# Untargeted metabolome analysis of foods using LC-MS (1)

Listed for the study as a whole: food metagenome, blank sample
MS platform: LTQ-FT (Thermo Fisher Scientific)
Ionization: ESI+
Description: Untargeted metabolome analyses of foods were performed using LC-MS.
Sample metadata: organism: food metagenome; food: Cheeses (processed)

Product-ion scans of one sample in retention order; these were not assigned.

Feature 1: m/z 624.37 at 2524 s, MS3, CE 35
strong (>30%): 596.421 606.401 607.373
medium (5-30%): 226.111 355.230 437.292 454.295 507.347 510.306 525.330 579.358 588.900 589.534
weak (<5%): 399.287 464.125 478.325 482.194 490.190 492.200 495.341 509.399 578.326

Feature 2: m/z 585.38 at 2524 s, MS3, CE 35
strong (>30%): 454.308
medium (5-30%): 226.045 355.148 426.250 567.352 568.405
weak (<5%): 437.310

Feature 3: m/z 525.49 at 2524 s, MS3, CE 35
strong (>30%): 217.093 245.032 403.420
medium (5-30%): 246.114 333.245 471.157 476.889 480.377 516.464
weak (<5%): 186.060 218.152 321.268 326.192 425.088 451.824 461.221 481.545

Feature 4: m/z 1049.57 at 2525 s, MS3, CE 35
strong (>30%): 658.403 717.428 805.512 902.708
medium (5-30%): 326.328 425.317 445.047 471.245 473.301 570.365 575.483 738.568 756.546 774.446 916.355 920.631 1031.514
weak (<5%): 458.249 480.352 552.462 729.551 952.400

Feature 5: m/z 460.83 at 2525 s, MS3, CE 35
strong (>30%): 217.166 245.150
medium (5-30%): 338.766 412.360
weak (<5%): 450.392 452.010

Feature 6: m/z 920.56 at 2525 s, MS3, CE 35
strong (>30%): 676.465
medium (5-30%): 326.143 351.267 425.365 445.474 450.494 471.244 473.111 491.329 542.348 570.238 658.418 689.451 717.369 756.398 774.484 791.754 792.447 902.476
weak (<5%): 374.205 632.193 823.767

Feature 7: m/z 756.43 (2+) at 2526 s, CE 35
strong (>30%): 585.360 624.398 625.458
medium (5-30%): 525.328 586.376 737.397 738.420
weak (<5%): 355.199 454.292 526.452 606.373 607.355

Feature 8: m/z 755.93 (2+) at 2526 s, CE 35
strong (>30%): 585.349 624.391
medium (5-30%): 525.414 737.385
weak (<5%): 454.315 606.419 607.415

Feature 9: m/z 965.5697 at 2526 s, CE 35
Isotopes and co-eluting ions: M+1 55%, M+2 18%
strong (>30%): 733.462 751.475 947.516
medium (5-30%): 537.396 638.500 650.488 689.492 707.456 715.472 723.559 734.549 755.499 852.512
weak (<5%): 391.355 522.458 523.394 622.611 632.423 705.517 716.543 737.442 921.629

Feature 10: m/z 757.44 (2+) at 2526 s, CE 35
strong (>30%): 586.380 587.451 625.399 626.365
medium (5-30%): 526.332 527.294 585.501 608.400 624.538 738.411 739.500
weak (<5%): 455.412 525.285 598.371 607.410 609.343

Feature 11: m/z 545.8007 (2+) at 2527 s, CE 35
strong (>30%): 460.829
medium (5-30%): 461.495 920.527
weak (<5%): 676.458

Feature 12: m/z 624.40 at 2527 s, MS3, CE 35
strong (>30%): 596.478 606.380 607.362
medium (5-30%): 226.151 355.301 399.231 454.344 482.103 490.315 507.361 509.477 510.358 525.260 578.531 579.373 589.422
weak (<5%): 396.367 437.374 450.422 464.349 495.169 513.060

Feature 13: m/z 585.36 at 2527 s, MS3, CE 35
strong (>30%): 454.328
medium (5-30%): 226.167 355.182 426.364 567.334 568.430
weak (<5%): 208.988 342.439 357.136 360.201 498.110 539.627

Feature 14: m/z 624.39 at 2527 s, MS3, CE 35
strong (>30%): 454.292 596.356 606.370 607.348
medium (5-30%): 226.152 355.338 399.207 437.274 490.293 492.278 507.327 509.461 510.220 525.385 579.346 589.297
weak (<5%): 372.273 381.156 478.319 482.208 495.128 578.360

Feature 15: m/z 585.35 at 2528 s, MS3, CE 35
strong (>30%): 454.250
medium (5-30%): 226.163 355.241 426.180 567.342 568.508
weak (<5%): 208.978 360.100 436.200 437.287 472.223 498.398

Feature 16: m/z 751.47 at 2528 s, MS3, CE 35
strong (>30%): 733.453
medium (5-30%): 537.347 638.422 707.536 715.447 716.407 723.508 734.500
weak (<5%): 409.497 519.316 620.479 689.504 690.569 698.343

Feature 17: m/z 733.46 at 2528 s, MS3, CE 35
strong (>30%): 537.372 715.475
medium (5-30%): 391.387 409.420 519.493 620.535 689.594 698.504 705.462 716.537
weak (<5%): 308.254 426.128 504.466 587.897 602.540 604.217 605.433 636.356 687.444 688.661

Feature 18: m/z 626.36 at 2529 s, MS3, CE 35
strong (>30%): 608.427 609.451
medium (5-30%): 226.177 355.206 356.247 455.377 456.391 509.358 510.432 512.138 580.565 590.389 591.478 596.766 597.489 598.498 607.410
weak (<5%): 508.297 511.376 526.212 527.294 579.471

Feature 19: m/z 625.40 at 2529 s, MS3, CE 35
strong (>30%): 597.497 607.328 608.423
medium (5-30%): 226.034 356.316 399.065 400.273 437.443 454.239 455.398 491.376 508.287 511.437 580.382 590.276
weak (<5%): 352.833 392.313 427.351 478.633 493.330 495.190 510.394

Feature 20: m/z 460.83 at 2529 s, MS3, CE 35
strong (>30%): 217.095 245.050
medium (5-30%): 338.816 412.284 450.423
weak (<5%): 351.262 452.010

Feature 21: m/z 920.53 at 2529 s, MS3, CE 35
strong (>30%): 676.443 902.516
medium (5-30%): 351.432 368.014 428.260 450.303 471.300 530.318 548.350 552.232 570.371 575.301 640.916 658.545 717.487 774.268 823.657
weak (<5%): 512.545 542.233 600.431 602.017 746.449

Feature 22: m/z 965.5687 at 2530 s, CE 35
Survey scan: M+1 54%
strong (>30%): 733.502 751.452 947.540
medium (5-30%): 537.318 632.452 650.438 707.543 715.497 723.545 734.532 755.402 852.558
weak (<5%): 391.225 409.393 519.297 522.224 541.441 620.514 638.348 689.409 705.458 716.521

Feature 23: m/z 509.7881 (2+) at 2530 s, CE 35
strong (>30%): 322.301 410.203 418.779 427.440 435.394 492.551 501.115 662.471 680.335 791.507 853.525
medium (5-30%): 228.124 357.142 548.495 550.163 567.414 584.395 663.468 697.334 792.692 836.531 905.588

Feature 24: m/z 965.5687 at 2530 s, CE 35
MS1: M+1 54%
strong (>30%): 733.442 734.471 751.450 752.543 947.567
medium (5-30%): 537.339 650.423 651.549 707.512 715.501 716.521 723.536 755.462 852.573 853.526 948.563
weak (<5%): 522.363 538.453 689.621 708.502 724.680 756.557

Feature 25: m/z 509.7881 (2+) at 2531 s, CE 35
strong (>30%): 322.262 418.742 427.445 435.364 501.507 791.589
medium (5-30%): 228.038 357.241 410.212 419.401 492.397 493.030 500.865 548.437 567.334 584.221 662.545 663.439 680.279 697.383 792.581 853.511

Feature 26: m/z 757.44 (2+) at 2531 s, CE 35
strong (>30%): 587.368 625.416 626.387
medium (5-30%): 527.384 585.358 586.393 624.344 739.430
weak (<5%): 455.337 525.216 526.300 608.486 609.436

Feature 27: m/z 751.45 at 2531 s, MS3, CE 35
strong (>30%): 733.494
medium (5-30%): 537.431 706.887 707.546 715.458 716.487 723.609 734.576
weak (<5%): 308.120 391.326 409.240 504.265 519.453 620.694 638.510 650.392 689.368 705.471

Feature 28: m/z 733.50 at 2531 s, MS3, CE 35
strong (>30%): 537.462 705.482 715.468 716.534
medium (5-30%): 308.269 391.339 519.281 620.357 689.499 698.506
weak (<5%): 409.330 426.485 504.293 520.281 587.328 636.286 671.304 672.533 697.704

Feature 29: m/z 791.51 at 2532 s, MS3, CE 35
strong (>30%): 662.579 773.574
medium (5-30%): 328.809 609.033 609.649 626.423 644.499 663.678 774.620
weak (<5%): 357.024 418.428 423.758 428.941 435.458 451.569 546.490 548.402 590.830 610.599

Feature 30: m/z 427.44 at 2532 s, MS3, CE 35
strong (>30%): 410.157 418.837
medium (5-30%): 404.359 410.891 413.352
weak (<5%): 228.249 361.914 395.768 405.058 413.974

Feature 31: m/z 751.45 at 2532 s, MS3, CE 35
strong (>30%): 733.488
medium (5-30%): 537.402 707.393 715.480 716.437 723.568 734.561
weak (<5%): 409.275 426.285 519.385 638.374 689.358

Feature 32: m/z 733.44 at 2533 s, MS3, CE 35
strong (>30%): 537.438 715.496
medium (5-30%): 308.261 391.381 504.338 519.466 620.455 636.356 689.554 705.559 716.536
weak (<5%): 294.426 409.322 426.305 522.505 587.389 605.570 687.550 697.680 698.597

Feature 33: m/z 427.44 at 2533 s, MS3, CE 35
strong (>30%): 410.180 418.706
medium (5-30%): 211.161 362.515 370.785 401.329 404.962 410.780 413.728 420.675
weak (<5%): 129.995 228.182 344.770 361.753 383.829 384.441 396.733 419.376

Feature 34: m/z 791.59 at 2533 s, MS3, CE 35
strong (>30%): 644.515 662.527 773.586 774.487
medium (5-30%): 305.603 339.177 356.923 407.400 418.504 626.445 645.551 663.502 756.711 775.404
weak (<5%): 270.859 401.335 470.544 496.441 515.423 592.239 609.335 627.548

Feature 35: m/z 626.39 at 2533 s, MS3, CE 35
strong (>30%): 598.338 608.426 609.388
medium (5-30%): 226.090 356.339 401.121 454.539 455.440 456.394 494.194 496.433 509.326 511.374 512.173 513.317 526.360 580.510 581.395 591.395 596.842 607.820
weak (<5%): 383.174

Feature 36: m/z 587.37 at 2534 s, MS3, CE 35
strong (>30%): 454.277 455.215 456.274
medium (5-30%): 226.025 227.089 355.256 356.276 357.220 428.292 569.359 570.366
weak (<5%): 209.071 228.051 427.018 437.256 438.602 473.315 500.086 541.410 568.470

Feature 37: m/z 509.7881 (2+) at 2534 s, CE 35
strong (>30%): 322.312 410.237 418.899 427.288 427.946 435.433 492.501 501.297 662.494 791.520 853.518
medium (5-30%): 227.990 357.321 548.458 567.187 584.226 680.322 697.396 740.488 792.577 854.623 905.579

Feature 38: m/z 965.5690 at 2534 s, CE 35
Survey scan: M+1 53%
strong (>30%): 733.500 751.473 947.597
medium (5-30%): 537.376 650.409 707.490 715.445 716.439 723.496 734.424 755.560 790.496 852.601
weak (<5%): 409.288 620.436 622.630 632.596 638.352 689.437 737.439 789.396 946.962

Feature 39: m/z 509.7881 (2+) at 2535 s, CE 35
strong (>30%): 322.271 410.233 418.902 427.421 435.357 501.203 662.468 791.521 853.532
medium (5-30%): 228.023 396.536 436.365 486.903 492.568 502.123 567.021 584.386 663.437 680.335 697.461 792.634 854.559

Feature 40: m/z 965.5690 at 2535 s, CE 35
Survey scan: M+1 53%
strong (>30%): 733.479 751.533 752.515 947.589
medium (5-30%): 391.355 537.357 650.448 651.576 707.472 715.493 716.512 723.600 734.501 755.448 852.528 853.523 948.563
weak (<5%): 523.414 632.446 638.415 689.512 708.617

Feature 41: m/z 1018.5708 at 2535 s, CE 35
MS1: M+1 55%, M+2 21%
strong (>30%): 662.431 853.528 871.612 1001.638
medium (5-30%): 515.567 539.395 567.262 584.307 645.327 680.336 697.493 836.518 854.587 888.672 983.663 1000.571
weak (<5%): 548.536 550.324 635.485 663.452 791.504 819.491

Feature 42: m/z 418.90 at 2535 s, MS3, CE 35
strong (>30%): 410.099
medium (5-30%): 294.974 362.527 384.356 396.097 396.718 401.203 404.859 410.823
weak (<5%): 330.801 338.654 353.174 360.934 370.007 387.587

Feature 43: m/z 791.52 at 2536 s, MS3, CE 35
strong (>30%): 626.611 644.509 662.580 773.558
medium (5-30%): 339.335 627.497 645.396 774.514
weak (<5%): 226.147 407.265 433.579 434.427 435.444 452.144 497.668 515.552 548.688 591.419 608.490 756.377

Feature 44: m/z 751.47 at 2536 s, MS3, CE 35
strong (>30%): 733.453
medium (5-30%): 537.432 689.392 707.673 715.409 716.399 723.509 734.442
weak (<5%): 308.260 391.306 426.380 504.359 638.300 650.487 690.491 705.724

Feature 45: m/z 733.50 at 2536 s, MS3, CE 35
strong (>30%): 537.439 715.400 716.454
medium (5-30%): 308.297 391.356 408.338 409.343 504.490 519.399 605.341 620.461 689.442 698.478 705.549
weak (<5%): 313.326 426.425 474.295 502.536 520.712 602.461 618.468 687.779

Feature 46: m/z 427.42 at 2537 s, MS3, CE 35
strong (>30%): 410.142 418.714
medium (5-30%): 370.753 384.155 396.453 404.947 410.815 413.401
weak (<5%): 211.183 227.977 389.368 395.678 397.557 419.501

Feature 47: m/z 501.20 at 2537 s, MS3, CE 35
strong (>30%): 227.857 322.323 339.189 418.990 427.878 435.209 436.147 478.820 483.790 492.223 492.924
medium (5-30%): 211.094 232.954 260.876 340.410 342.103 401.777 409.227 410.261 436.814 457.770 469.782

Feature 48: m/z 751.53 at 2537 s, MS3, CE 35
strong (>30%): 733.435
medium (5-30%): 537.383 707.427 715.519 716.490 723.491 734.441
weak (<5%): 308.311 391.068 638.404 650.456 689.633 705.542

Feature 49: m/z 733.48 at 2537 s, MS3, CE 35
strong (>30%): 537.402 705.445 715.473
medium (5-30%): 308.264 391.284 519.339 605.525 620.508 689.510 698.586 716.532
weak (<5%): 409.366 426.221 502.437 504.408 520.335 587.194 697.871

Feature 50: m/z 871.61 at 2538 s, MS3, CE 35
strong (>30%): 515.514 854.694
medium (5-30%): 340.184 391.471 454.299 498.255 522.332 539.190 567.427 584.447 741.648 836.565 853.834
weak (<5%): 409.077 435.360 481.760 549.416 612.249 644.535 645.217 705.985 811.465

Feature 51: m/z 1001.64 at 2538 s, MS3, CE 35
strong (>30%): 836.569 854.480 984.457
medium (5-30%): 522.355 550.380 566.295 567.289 635.323 644.523 645.420 662.487 663.282 680.659 697.337 758.486 871.561 887.873 942.274 956.677 966.629 967.735 973.858

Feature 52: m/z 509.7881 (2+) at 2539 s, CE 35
strong (>30%): 322.266 410.437 418.823 427.317 435.383 492.535 501.146 662.463 791.573 853.579
medium (5-30%): 396.239 409.802 427.995 548.570 567.260 584.298 663.382 680.305 697.380 792.566 836.528 905.604

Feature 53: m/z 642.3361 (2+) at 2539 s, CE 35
strong (>30%): 502.290 562.596 576.825 764.504 782.465 877.492 895.553 1024.611
medium (5-30%): 260.173 371.120 503.755 512.890 567.872 577.463 619.463 624.479 633.619 722.372 896.654 998.544 1006.528 1134.695

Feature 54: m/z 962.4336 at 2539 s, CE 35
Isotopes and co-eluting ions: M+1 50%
strong (>30%): 788.524
medium (5-30%): 702.370 831.525 849.552
weak (<5%): 443.161 528.426 657.424 675.444 771.539 943.913 944.693

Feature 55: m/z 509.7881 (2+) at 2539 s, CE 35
strong (>30%): 322.251 410.228 418.878 427.475 435.392 501.200 791.573 853.581
medium (5-30%): 228.086 436.467 492.592 501.984 548.496 567.303 584.369 662.497 663.460 680.421 697.375 792.565 854.561 905.606

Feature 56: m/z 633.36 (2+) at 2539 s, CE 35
strong (>30%): 405.238 474.269 502.348 520.360 739.941 769.564 826.545 1131.666 1132.674
medium (5-30%): 339.226 389.127 423.297 470.567 478.253 566.524 573.432 575.581 587.523 615.349 789.162 827.635 830.651

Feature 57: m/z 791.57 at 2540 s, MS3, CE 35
strong (>30%): 644.556 662.488 773.486 774.596
medium (5-30%): 435.265 497.461 548.523 609.291 626.444 645.496 757.503
weak (<5%): 305.477 311.166 339.107 357.392 366.389 418.138 470.363 487.421 584.489 608.364 755.622

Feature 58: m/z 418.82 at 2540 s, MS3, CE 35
strong (>30%): 410.110
medium (5-30%): 396.434 401.276 404.765 410.829
weak (<5%): 362.403 385.098 388.436 402.041

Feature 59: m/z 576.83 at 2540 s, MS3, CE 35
strong (>30%): 498.788 512.782 562.903 568.006
medium (5-30%): 240.321 249.373 371.348 406.459 414.293 503.972 520.506 521.832 534.441 544.521 553.674 554.913 559.407 562.219 569.037
weak (<5%): 286.254 349.956 456.279

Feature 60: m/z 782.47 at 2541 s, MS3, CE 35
strong (>30%): 754.576 764.363
medium (5-30%): 619.569 653.208 765.429
weak (<5%): 414.144 556.474 557.520 736.647 738.794 746.513

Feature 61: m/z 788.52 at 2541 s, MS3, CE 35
strong (>30%): 528.436 657.473 675.446 771.573
medium (5-30%): 511.355 629.378 640.464 658.471 770.676
weak (<5%): 269.117 371.273 382.310 399.347 483.305 500.309 753.417

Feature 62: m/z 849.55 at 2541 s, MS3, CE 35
strong (>30%): 675.399
medium (5-30%): 702.277 831.577
weak (<5%): 443.534 658.453 676.087 745.623

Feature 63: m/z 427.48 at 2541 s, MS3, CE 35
strong (>30%): 410.192 410.876 418.731
medium (5-30%): 370.929 383.405 396.730 401.331 404.874 413.501 419.339
weak (<5%): 199.982 361.795 411.945
